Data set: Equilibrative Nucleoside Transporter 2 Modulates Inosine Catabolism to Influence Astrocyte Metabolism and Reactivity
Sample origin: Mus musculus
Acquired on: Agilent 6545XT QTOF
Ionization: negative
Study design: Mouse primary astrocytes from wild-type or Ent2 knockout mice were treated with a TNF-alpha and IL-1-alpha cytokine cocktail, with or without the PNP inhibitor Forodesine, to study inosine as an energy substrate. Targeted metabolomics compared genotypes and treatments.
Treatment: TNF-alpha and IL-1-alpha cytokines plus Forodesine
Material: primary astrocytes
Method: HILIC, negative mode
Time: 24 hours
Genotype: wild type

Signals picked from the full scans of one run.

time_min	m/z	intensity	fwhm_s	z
11.68	617.4	3.0e2	7	-
11.68	622.8	2.7e2	4	-
11.71	237.6	2.9e2	2	-
11.71	116.9	2.9e2	4	-
11.71	80.9	2.9e2	4	-
11.71	163.1	3.1e2	5	-
11.71	451.6	2.9e2	9	-
11.72	544.4	2.9e2	4	-
11.76	85.0	3.0e2	4	-
11.77	467.1	3.3e2	3	-
11.78	281.5	3.9e2	13	-
11.84	717.1	2.9e2	5	-
11.84	80.9	2.9e2	7	-
11.85	372.1	3.1e2	6	-
11.86	434.1	3.1e2	8	-
11.88	78.9	3.1e2	6	-
11.93	85.0	3.7e2	6	-
11.97	434.1	2.9e2	4	-
11.98	484.4	3.1e2	6	-
11.99	467.0	3.2e2	4	-
12.01	451.7	2.6e2	4	-
12.01	372.1	3.3e2	10	-
12.02	617.4	3.7e2	5	-
12.02	508.6	2.4e2	3	-
12.04	717.1	2.5e2	3	-
12.10	265.1	3.8e2	5	-
12.12	80.9	3.2e2	3	-
12.14	165.0	3.8e2	9	-
12.17	463.4	3.7e2	3	-
12.20	489.7	3.5e2	10	-
12.27	463.4	3.2e2	11	-
12.27	608.1	3.1e2	3	-
12.28	73.0	3.1e2	11	-
12.33	344.0	3.4e2	6	-
12.36	468.7	3.1e2	3	-
12.47	136.9	3.1e2	3	-
12.49	78.0	3.2e2	17	-
12.50	194.9	3.1e2	5	-
12.61	136.9	3.1e2	9	-
12.80	517.1	3.5e2	13	-
12.81	231.0	3.2e2	9	-
12.86	78.0	3.3e2	6	-
12.89	80.9	2.5e2	12	-
12.93	231.0	3.4e2	4	-
12.95	78.9	2.6e2	4	-
12.95	131.0	2.6e2	6	-
13.00	516.6	3.7e2	5	-
13.10	283.3	3.2e2	4	-
13.11	231.0	3.0e2	5	-
13.17	508.1	2.7e2	3	-
13.21	69.0	2.9e2	2	-
13.37	131.0	2.6e2	7	-
13.49	189.0	2.9e2	3	-
13.63	189.0	2.6e2	4	-
13.64	131.0	3.6e2	25	-
13.65	283.3	2.6e2	6	-
13.66	231.0	3.4e2	22	-
13.72	281.0	2.5e2	3	-
13.79	69.0	3.2e2	5	-
13.93	113.0	3.0e2	4	-
14.02	157.0	2.9e2	5	-
14.27	231.0	2.8e2	3	-
14.32	197.0	3.1e2	8	-
14.33	131.0	3.1e2	6	-
14.43	69.0	3.0e2	5	-
14.55	157.0	3.6e2	23	-
14.68	131.0	3.4e2	7	-
14.70	231.0	3.4e2	9	-
14.71	113.0	2.8e2	11	-
14.77	121.0	2.7e2	5	-
14.82	197.0	3.9e2	19	-
14.98	231.0	3.0e2	4	-
15.01	197.0	3.3e2	12	-
15.06	231.0	3.2e2	5	-
15.08	157.0	3.5e2	8	-
15.17	131.0	3.4e2	23	-
15.18	157.0	3.2e2	13	-
15.22	121.0	3.8e2	3	-
15.34	131.0	3.2e2	5	-
15.40	157.0	3.0e2	2	-
15.43	121.0	3.5e2	6	-
15.52	69.0	3.4e2	30	-
15.58	157.0	2.7e2	9	-
15.64	283.3	2.5e2	3	-
15.78	69.0	3.3e2	11	-
